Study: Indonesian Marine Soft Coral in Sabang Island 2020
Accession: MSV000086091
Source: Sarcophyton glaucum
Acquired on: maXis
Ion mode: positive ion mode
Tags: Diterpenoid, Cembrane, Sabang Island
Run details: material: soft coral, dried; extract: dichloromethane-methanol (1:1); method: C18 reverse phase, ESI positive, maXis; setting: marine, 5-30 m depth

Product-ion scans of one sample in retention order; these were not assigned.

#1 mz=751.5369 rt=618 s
| mz | Abund |
| ----- | ----- |
| 751.536 | 100 |
| 497.306 | 17 |
| 495.291 | 8 |
| 498.307 | 5 |
| 313.262 | 3 |
| 496.294 | 2 |
| 749.550 | 1 |
| 499.312 | 1 |
| 311.249 | 1 |
| 471.324 | 1 |
| 243.067 | 1 |
| 475.323 | 1 |
| 239.220 | 1 |

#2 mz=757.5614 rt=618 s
| mz | Abund |
| ----- | ----- |
| 757.561 | 100 |
| 471.326 | 18 |
| 472.329 | 6 |
| 469.312 | 4 |
| 754.547 | 3 |
| 755.567 | 2 |
| 625.515 | 1 |
| 473.330 | 1 |
| 753.538 | 1 |

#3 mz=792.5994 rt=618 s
| mz | Abund |
| ----- | ----- |
| 792.601 | 100 |
| 313.263 | 51 |
| 184.052 | 43 |
| 311.247 | 42 |
| 549.487 | 26 |
| 550.491 | 16 |
| 314.266 | 14 |
| 312.250 | 10 |
| 789.584 | 4 |
| 237.204 | 3 |
| 551.490 | 3 |
| 789.628 | 3 |
| 790.567 | 2 |
| 239.223 | 2 |

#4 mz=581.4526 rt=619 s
| mz | Abund |
| ----- | ----- |
| 581.454 | 100 |
| 327.219 | 68 |
| 325.204 | 31 |
| 579.435 | 17 |
| 328.226 | 11 |
| 578.582 | 9 |
| 326.208 | 8 |
| 323.189 | 7 |
| 579.306 | 6 |
| 324.191 | 6 |
| 329.231 | 6 |
| 282.265 | 5 |
| 579.347 | 5 |
| 578.452 | 5 |

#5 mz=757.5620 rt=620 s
| mz | Abund |
| ----- | ----- |
| 757.562 | 100 |
| 471.325 | 24 |
| 472.329 | 7 |
| 469.310 | 3 |
| 473.331 | 1 |

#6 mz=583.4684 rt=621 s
| mz | Abund |
| ----- | ----- |
| 583.469 | 100 |
| 327.218 | 40 |
| 581.454 | 9 |
| 328.222 | 9 |
| 329.233 | 5 |
| 325.204 | 4 |
| 580.439 | 2 |

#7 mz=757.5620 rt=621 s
| mz | Abund |
| ----- | ----- |
| 757.561 | 100 |
| 471.325 | 28 |
| 472.329 | 8 |
| 469.311 | 3 |
| 473.330 | 1 |
| 470.316 | 1 |
| 625.521 | 1 |
| 339.275 | 1 |

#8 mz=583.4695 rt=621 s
| mz | Abund |
| ----- | ----- |
| 583.469 | 100 |
| 327.219 | 41 |
| 328.222 | 9 |
| 581.452 | 5 |
| 329.231 | 3 |

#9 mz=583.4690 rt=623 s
| mz | Abund |
| ----- | ----- |
| 583.468 | 100 |
| 327.219 | 44 |
| 328.221 | 11 |
| 329.233 | 10 |
| 581.453 | 7 |
| 325.204 | 4 |
| 581.326 | 2 |
| 581.280 | 2 |

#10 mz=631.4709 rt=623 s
| mz | Abund |
| ----- | ----- |
| 327.219 | 100 |
| 328.223 | 24 |
| 629.474 | 13 |
| 631.478 | 9 |
| 628.499 | 8 |
| 629.553 | 4 |

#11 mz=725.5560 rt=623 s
| mz | Abund |
| ----- | ----- |
| 725.557 | 100 |
| 469.311 | 35 |
| 470.313 | 7 |
| 685.438 | 5 |
| 722.549 | 4 |
| 723.545 | 3 |
| 686.435 | 3 |
| 471.316 | 2 |
| 400.283 | 2 |
| 418.296 | 2 |
| 593.513 | 2 |
| 337.260 | 2 |
| 165.068 | 2 |

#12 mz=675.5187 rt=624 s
| mz | Abund |
| ----- | ----- |
| 675.518 | 100 |
| 673.542 | 16 |
| 416.252 | 10 |
| 349.189 | 6 |
| 672.513 | 5 |
| 417.299 | 5 |
| 417.255 | 5 |
| 352.250 | 4 |
| 563.355 | 3 |
| 355.176 | 2 |
| 343.217 | 2 |
| 109.072 | 2 |
| 325.204 | 2 |
| 181.063 | 2 |

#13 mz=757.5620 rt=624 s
| mz | Abund |
| ----- | ----- |
| 757.562 | 100 |
| 471.325 | 19 |
| 755.588 | 15 |
| 755.532 | 6 |
| 472.337 | 5 |
| 469.313 | 5 |
| 327.220 | 5 |
| 755.455 | 4 |
| 754.535 | 3 |
| 107.056 | 3 |
| 754.605 | 3 |
| 383.359 | 3 |
| 147.092 | 3 |
| 320.136 | 3 |

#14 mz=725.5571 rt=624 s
| mz | Abund |
| ----- | ----- |
| 725.556 | 100 |
| 469.310 | 38 |
| 470.313 | 10 |
| 593.512 | 3 |
| 685.434 | 3 |
| 337.262 | 3 |
| 471.315 | 2 |
| 722.548 | 2 |

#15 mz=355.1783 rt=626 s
| mz | Abund |
| ----- | ----- |
| 355.177 | 100 |
| 353.161 | 16 |
| 237.099 | 12 |
| 123.012 | 10 |
| 123.052 | 8 |
| 299.152 | 7 |
| 223.075 | 7 |
| 151.084 | 6 |
| 209.066 | 6 |
| 294.066 | 6 |
| 137.106 | 6 |
| 293.157 | 5 |
| 211.073 | 5 |
| 294.225 | 5 |

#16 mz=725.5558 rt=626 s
| mz | Abund |
| ----- | ----- |
| 725.556 | 100 |
| 469.310 | 40 |
| 470.312 | 10 |
| 337.261 | 3 |
| 593.508 | 2 |

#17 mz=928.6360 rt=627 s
| mz | Abund |
| ----- | ----- |
| 928.638 | 100 |
| 650.334 | 51 |
| 651.336 | 21 |
| 885.555 | 18 |
| 649.328 | 17 |
| 607.257 | 13 |
| 577.286 | 11 |
| 646.233 | 10 |
| 886.562 | 9 |
| 343.216 | 8 |
| 606.251 | 8 |
| 605.273 | 7 |
| 608.262 | 7 |
| 652.329 | 6 |

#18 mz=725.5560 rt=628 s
| mz | Abund |
| ----- | ----- |
| 725.557 | 100 |
| 469.310 | 43 |
| 470.314 | 11 |
| 593.512 | 3 |
| 551.327 | 2 |
| 337.264 | 2 |
| 471.317 | 2 |

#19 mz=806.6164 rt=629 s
| mz | Abund |
| ----- | ----- |
| 806.615 | 100 |
| 803.598 | 1 |

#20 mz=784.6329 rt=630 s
| mz | Abund |
| ----- | ----- |
| 276.255 | 100 |
| 586.555 | 35 |
| 277.258 | 22 |
| 604.568 | 21 |
| 328.311 | 19 |
| 259.228 | 17 |
| 587.560 | 15 |
| 424.372 | 15 |
| 294.266 | 12 |
| 605.568 | 10 |
| 766.625 | 10 |
| 588.568 | 9 |
| 767.626 | 7 |
| 425.377 | 6 |

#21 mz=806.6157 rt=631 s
| mz | Abund |
| ----- | ----- |
| 806.615 | 100 |
| 803.602 | 2 |
| 499.334 | 2 |
| 496.323 | 1 |
| 804.608 | 1 |

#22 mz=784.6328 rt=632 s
| mz | Abund |
| ----- | ----- |
| 276.255 | 100 |
| 586.553 | 29 |
| 277.259 | 22 |
| 328.310 | 22 |
| 604.565 | 19 |
| 259.227 | 18 |
| 587.562 | 14 |
| 424.371 | 14 |
| 294.267 | 11 |
| 605.569 | 9 |
| 766.616 | 9 |
| 588.567 | 8 |
| 767.629 | 6 |
| 425.378 | 6 |

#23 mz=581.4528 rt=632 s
| mz | Abund |
| ----- | ----- |
| 581.452 | 100 |
| 325.204 | 23 |
| 326.209 | 6 |
| 327.219 | 6 |
| 323.187 | 4 |
| 579.439 | 3 |
| 328.221 | 2 |
| 578.587 | 2 |
| 578.659 | 2 |
| 324.191 | 1 |
| 282.268 | 1 |

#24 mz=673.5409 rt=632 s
| mz | Abund |
| ----- | ----- |
| 673.538 | 100 |
| 418.266 | 7 |
| 416.254 | 6 |
| 671.525 | 5 |
| 671.584 | 5 |
| 670.539 | 4 |
| 181.060 | 3 |
| 610.517 | 2 |
| 354.262 | 2 |
| 173.110 | 2 |
| 147.096 | 2 |
| 671.427 | 2 |
| 671.376 | 2 |
| 612.463 | 2 |

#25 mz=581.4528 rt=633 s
| mz | Abund |
| ----- | ----- |
| 581.453 | 100 |
| 325.203 | 17 |
| 323.188 | 7 |
| 327.218 | 7 |
| 579.437 | 5 |
| 326.203 | 5 |
| 578.584 | 3 |
| 324.187 | 2 |
| 327.185 | 2 |
| 578.658 | 2 |
| 579.591 | 1 |
| 579.378 | 1 |
| 123.013 | 1 |
| 579.315 | 1 |

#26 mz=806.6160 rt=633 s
| mz | Abund |
| ----- | ----- |
| 806.615 | 100 |
| 499.338 | 14 |
| 803.597 | 8 |
| 804.605 | 4 |
| 500.338 | 3 |
| 327.220 | 1 |
| 739.576 | 1 |
| 802.635 | 1 |
| 311.140 | 1 |
| 738.574 | 1 |
| 804.698 | 1 |
| 741.591 | 1 |
| 383.356 | 1 |
| 641.506 | 1 |

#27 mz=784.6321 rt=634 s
| mz | Abund |
| ----- | ----- |
| 276.256 | 100 |
| 586.555 | 26 |
| 328.311 | 22 |
| 259.227 | 22 |
| 277.259 | 17 |
| 587.558 | 15 |
| 604.565 | 14 |
| 424.375 | 14 |
| 499.336 | 13 |
| 394.358 | 11 |
| 781.591 | 10 |
| 294.267 | 10 |
| 588.566 | 10 |
| 725.556 | 9 |

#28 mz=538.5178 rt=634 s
| mz | Abund |
| ----- | ----- |
| 264.254 | 100 |
| 265.257 | 20 |
| 282.266 | 17 |
| 252.254 | 11 |
| 283.269 | 4 |

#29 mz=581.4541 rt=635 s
| mz | Abund |
| ----- | ----- |
| 581.454 | 100 |
| 325.203 | 25 |
| 327.218 | 20 |
| 578.586 | 15 |
| 579.449 | 10 |
| 328.221 | 9 |
| 579.344 | 6 |
| 323.194 | 6 |
| 209.060 | 5 |
| 221.096 | 5 |
| 123.012 | 5 |
| 309.156 | 4 |
| 181.067 | 4 |
| 309.117 | 4 |

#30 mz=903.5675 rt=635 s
| mz | Abund |
| ----- | ----- |
| 903.568 | 100 |
| 625.266 | 98 |
| 538.255 | 35 |
| 565.245 | 31 |
| 626.271 | 30 |
| 885.557 | 25 |
| 537.247 | 23 |
| 886.561 | 16 |
| 607.252 | 15 |
| 539.258 | 13 |
| 581.274 | 11 |
| 521.253 | 10 |
| 608.262 | 9 |
| 566.248 | 9 |
